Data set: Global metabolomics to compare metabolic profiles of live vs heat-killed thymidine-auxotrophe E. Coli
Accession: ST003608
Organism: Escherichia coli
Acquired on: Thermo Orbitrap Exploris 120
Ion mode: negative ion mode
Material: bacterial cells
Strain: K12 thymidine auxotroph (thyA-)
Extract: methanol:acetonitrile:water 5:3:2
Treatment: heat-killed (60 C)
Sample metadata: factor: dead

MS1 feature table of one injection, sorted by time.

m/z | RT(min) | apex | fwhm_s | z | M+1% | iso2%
156.991 | 3.74 | 3.4e5 | 2 | - | - | -
518.953 | 3.74 | 3.0e5 | 2 | 1 | 25 | -
239.911 | 3.74 | 3.0e5 | 1 | - | - | -
356.858 | 3.74 | 2.9e5 | 1 | - | - | -
291.903 | 3.74 | 2.6e5 | 1 | - | - | -
294.896 | 3.74 | 2.5e5 | 1 | - | - | -
392.824 | 3.74 | 2.4e5 | 2 | - | - | -
274.889 | 3.74 | 2.3e5 | 1 | - | - | -
272.893 | 3.74 | 2.3e5 | 1 | - | - | -
212.926 | 3.74 | 1.7e5 | 1 | - | - | -
386.715 | 3.74 | 1.3e5 | 2 | - | - | -
502.633 | 3.74 | 1.2e5 | 1 | - | - | -
517.957 | 3.74 | 1.1e5 | 2 | - | - | -
500.636 | 3.74 | 1.1e5 | 1 | - | - | -
228.126 | 3.74 | 1.0e5 | 2 | - | - | -
197.901 | 3.74 | 9.9e4 | 1 | - | - | -
504.630 | 3.74 | 9.2e4 | 1 | - | - | -
261.026 | 3.74 | 8.7e4 | 7 | - | - | -
197.808 | 3.74 | 8.0e4 | 1 | - | - | -
204.125 | 3.74 | 5.3e4 | 1 | - | - | -
516.610 | 3.74 | 4.9e4 | 1 | - | - | -
179.944 | 3.75 | 6.2e5 | 3 | - | - | -
216.919 | 3.75 | 4.7e5 | 1 | - | - | -
132.953 | 3.75 | 2.6e5 | 2 | - | - | -
72.993 | 3.75 | 1.9e5 | 9 | - | - | -
161.046 | 3.75 | 1.6e5 | 5 | - | - | -
215.921 | 3.75 | 1.4e5 | 1 | - | - | -
145.051 | 3.75 | 1.2e5 | 3 | - | - | -
404.208 | 3.75 | 3.2e5 | 1 | - | - | -
339.012 | 3.75 | 3.0e5 | 2 | - | - | -
138.890 | 3.75 | 2.8e5 | 7 | - | - | -
125.900 | 3.75 | 2.5e5 | 4 | - | - | -
323.042 | 3.75 | 2.2e5 | 2 | - | - | -
303.036 | 3.75 | 2.0e5 | 2 | - | - | -
117.019 | 3.75 | 1.8e5 | 5 | - | - | -
85.008 | 3.75 | 1.5e5 | 1 | - | - | -
341.009 | 3.75 | 1.3e5 | 1 | - | - | -
411.257 | 3.75 | 6.9e4 | 2 | - | - | -
470.688 | 3.75 | 6.6e4 | 3 | - | - | -
428.253 | 3.75 | 5.9e4 | 1 | - | - | -
